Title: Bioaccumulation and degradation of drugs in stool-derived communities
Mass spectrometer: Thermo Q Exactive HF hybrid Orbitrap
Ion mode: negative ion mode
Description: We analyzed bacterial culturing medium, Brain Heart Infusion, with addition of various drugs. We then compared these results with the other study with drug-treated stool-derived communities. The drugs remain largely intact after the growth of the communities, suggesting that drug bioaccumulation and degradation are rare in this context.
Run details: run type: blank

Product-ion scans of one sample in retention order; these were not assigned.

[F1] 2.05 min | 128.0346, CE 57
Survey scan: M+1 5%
>33%: 128.035,86.600,63.046.

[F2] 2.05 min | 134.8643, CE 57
<8%: 80.250,84.368,55.864. >33%: 134.865.

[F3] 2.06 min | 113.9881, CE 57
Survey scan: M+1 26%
8-33%: 110.054,68.050,83.878,78.108. >33%: 68.995,69.998.

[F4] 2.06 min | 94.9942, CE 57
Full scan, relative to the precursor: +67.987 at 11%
>33%: 94.994,76.969,80.716,82.263.

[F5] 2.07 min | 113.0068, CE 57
>33%: 68.995.

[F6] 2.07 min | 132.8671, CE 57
<8%: 51.364,102.298. 8-33%: 65.700,101.988. >33%: 132.867.

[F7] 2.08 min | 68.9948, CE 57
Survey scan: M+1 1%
<8%: 68.380. >33%: 68.995.

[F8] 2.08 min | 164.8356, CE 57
<8%: 63.576,142.735,73.462. >33%: 164.836.

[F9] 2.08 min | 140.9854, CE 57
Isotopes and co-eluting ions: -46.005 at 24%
>33%: 97.973,50.843,138.048,67.187.

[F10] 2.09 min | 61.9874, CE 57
>33%: 61.987.

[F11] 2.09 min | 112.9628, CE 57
>33%: 68.995.

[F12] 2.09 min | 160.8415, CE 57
<8%: 143.889. >33%: 160.842.

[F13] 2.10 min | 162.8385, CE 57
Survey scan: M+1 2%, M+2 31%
<8%: 67.705,51.286,91.438. >33%: 162.839.

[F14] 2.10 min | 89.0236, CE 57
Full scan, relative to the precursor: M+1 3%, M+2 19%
8-33%: 72.993,55.913,84.094,62.969,67.070,69.938,63.948,62.920,57.022,75.051,61.051,82.921. >33%: 89.023.

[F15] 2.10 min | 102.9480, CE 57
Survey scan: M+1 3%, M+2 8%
>33%: 99.933,71.056,94.591,79.642,73.426,57.148,54.378,53.424.

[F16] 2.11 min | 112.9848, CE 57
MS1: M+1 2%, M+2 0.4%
>33%: 68.995.

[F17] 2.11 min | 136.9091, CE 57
8-33%: 117.171,101.385,51.250. >33%: 92.919,93.034.

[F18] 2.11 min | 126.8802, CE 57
8-33%: 57.077,104.926,62.020. >33%: 126.881.

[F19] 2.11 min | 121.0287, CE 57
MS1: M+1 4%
8-33%: 118.793,93.589,65.874. >33%: 121.029.

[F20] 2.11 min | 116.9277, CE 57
8-33%: 103.034,66.060. >33%: 116.928,99.925.

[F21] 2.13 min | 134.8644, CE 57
<8%: 101.566,128.130,84.022. >33%: 134.865.

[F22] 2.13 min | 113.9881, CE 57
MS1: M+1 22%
8-33%: 53.591,73.995. >33%: 69.998,68.995,75.807.

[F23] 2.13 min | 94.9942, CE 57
>33%: 94.994,76.969,54.160,68.206,58.627.

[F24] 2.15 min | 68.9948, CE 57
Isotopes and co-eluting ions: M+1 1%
<8%: 55.955. >33%: 68.995.

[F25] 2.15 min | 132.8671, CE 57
<8%: 50.971. 8-33%: 112.133,58.029. >33%: 132.867.

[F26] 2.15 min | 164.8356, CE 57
<8%: 116.011,54.090,51.343. >33%: 164.836.

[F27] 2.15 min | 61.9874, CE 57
<8%: 50.697,53.520,57.631,59.486,51.787. >33%: 61.987.

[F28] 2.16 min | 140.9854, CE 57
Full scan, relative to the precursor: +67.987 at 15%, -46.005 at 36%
>33%: 90.084,88.581.

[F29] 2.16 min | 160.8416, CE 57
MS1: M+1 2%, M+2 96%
<8%: 91.072,72.996. >33%: 160.842.

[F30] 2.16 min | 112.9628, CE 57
>33%: 68.995.

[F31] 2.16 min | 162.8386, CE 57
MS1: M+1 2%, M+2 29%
<8%: 152.079,144.085. >33%: 162.839.

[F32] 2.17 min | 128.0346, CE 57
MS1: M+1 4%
>33%: 128.035,118.453,84.002,68.726,76.140,51.144.

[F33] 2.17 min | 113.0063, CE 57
>33%: 68.995.

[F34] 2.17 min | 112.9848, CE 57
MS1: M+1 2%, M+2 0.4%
>33%: 68.995.

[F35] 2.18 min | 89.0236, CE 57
>33%: 89.023,58.724,86.247,50.139.

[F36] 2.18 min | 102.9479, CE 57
>33%: 85.893.

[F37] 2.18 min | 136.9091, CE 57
8-33%: 93.034,109.649,87.809,85.140,75.405. >33%: 92.919.

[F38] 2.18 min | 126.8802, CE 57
8-33%: 87.979,59.016,57.081. >33%: 126.880.

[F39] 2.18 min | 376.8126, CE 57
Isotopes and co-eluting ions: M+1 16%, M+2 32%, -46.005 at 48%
>33%: 304.959,157.189,84.005,138.091.

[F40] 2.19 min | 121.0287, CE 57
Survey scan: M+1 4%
8-33%: 54.177,71.344,51.401,59.322. >33%: 121.029.
